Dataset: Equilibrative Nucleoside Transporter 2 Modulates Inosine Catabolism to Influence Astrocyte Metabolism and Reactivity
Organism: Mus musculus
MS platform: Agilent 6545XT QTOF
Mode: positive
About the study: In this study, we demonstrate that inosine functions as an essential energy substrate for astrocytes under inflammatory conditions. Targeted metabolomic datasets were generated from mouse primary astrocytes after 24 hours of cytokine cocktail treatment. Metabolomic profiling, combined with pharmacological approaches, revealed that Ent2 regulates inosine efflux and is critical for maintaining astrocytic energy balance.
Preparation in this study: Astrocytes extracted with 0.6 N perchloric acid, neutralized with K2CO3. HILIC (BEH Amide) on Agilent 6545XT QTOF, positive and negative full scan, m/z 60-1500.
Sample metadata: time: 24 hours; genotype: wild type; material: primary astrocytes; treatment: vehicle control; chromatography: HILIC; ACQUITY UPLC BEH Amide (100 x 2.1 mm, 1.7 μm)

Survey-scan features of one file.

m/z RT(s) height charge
369.213 254 4.3e3 1
576.063 255 1.8e3 1
538.108 256 4.7e3 1
357.212 257 5.4e3 1
98.096 264 4.9e3 -
84.081 266 3.2e4 1
129.139 266 1.4e4 1
127.123 266 4.8e3 -
423.100 269 7.4e4 1
461.055 269 1.4e4 1
445.080 269 4.1e3 1
260.069 269 1.9e3 -
421.084 270 3.8e4 1
459.039 270 7.6e3 1
443.065 270 2.5e3 1
84.045 272 1.1e5 1
102.055 272 1.3e4 1
130.050 272 7.3e3 -
148.060 272 3.3e3 -
56.049 272 2.4e3 -
85.028 272 2.2e3 -
261.928 272 1.9e3 -
245.954 272 2.4e3 -
231.938 278 2.1e3 -
247.911 278 1.7e3 -
110.071 281 4.4e3 -
227.114 282 5.4e3 1
156.077 282 4.6e3 1
98.060 282 3.4e3 -
144.065 282 1.6e3 -
112.112 282 6.2e3 -
261.144 286 2.3e3 -
141.138 291 4.4e3 -
139.123 293 1.9e3 -
98.975 295 1.5e3 -
160.901 298 4.3e3 -
348.070 301 2.3e4 1
136.062 301 8.3e3 -
146.165 303 5.4e3 -
203.222 304 4.0e3 -
89.108 305 3.7e3 -
608.087 306 4.6e3 1
646.043 306 3.1e3 1
204.086 306 2.8e3 -
664.114 307 9.2e3 1
227.223 308 1.1e4 -
158.165 309 5.3e3 -
215.223 309 2.4e4 1
160.901 310 3.4e3 -
176.875 310 3.1e3 -
97.028 313 1.9e3 -
489.114 314 3.0e4 1
72.081 314 5.7e3 1
527.069 314 2.5e3 -
511.095 314 1.6e3 -
170.057 315 3.7e3 -
231.988 315 3.3e3 -
195.017 315 2.2e3 -
461.033 315 1.9e3 -
152.022 315 1.8e3 -
258.110 315 1.8e3 -
445.059 315 1.7e3 -
212.043 315 9.8e4 1
90.055 315 6.8e3 -
423.078 315 6.6e3 -
114.066 315 5.9e3 -
249.999 315 4.7e3 -
132.076 315 3.8e3 -
123.979 315 3.6e3 -
216.014 315 3.5e3 -
122.996 315 2.7e3 -
136.048 315 2.1e3 -
290.020 315 1.7e3 -
634.112 315 1.5e3 -
526.126 316 1.3e4 1
176.875 319 1.8e3 -
399.144 320 1.8e4 1
250.093 320 1.9e3 -
324.058 320 1.6e3 -
137.045 320 1.5e4 1
387.009 320 2.8e3 -
357.122 321 1.8e3 -
129.139 322 1.1e4 1
146.165 322 5.4e3 1
112.112 322 4.3e3 1
203.223 322 3.1e3 -
160.901 322 2.1e3 -
98.984 327 2.0e3 -
428.036 328 4.0e4 1
136.062 328 2.4e3 -
465.991 328 1.9e3 -
112.051 330 2.3e3 -
142.026 334 3.8e3 -
179.981 334 2.0e3 -
340.080 335 2.9e3 -
728.167 340 2.0e4 1
286.086 343 5.6e3 1
125.000 344 2.2e5 1
80.974 344 6.5e3 -
184.074 344 3.1e6 1
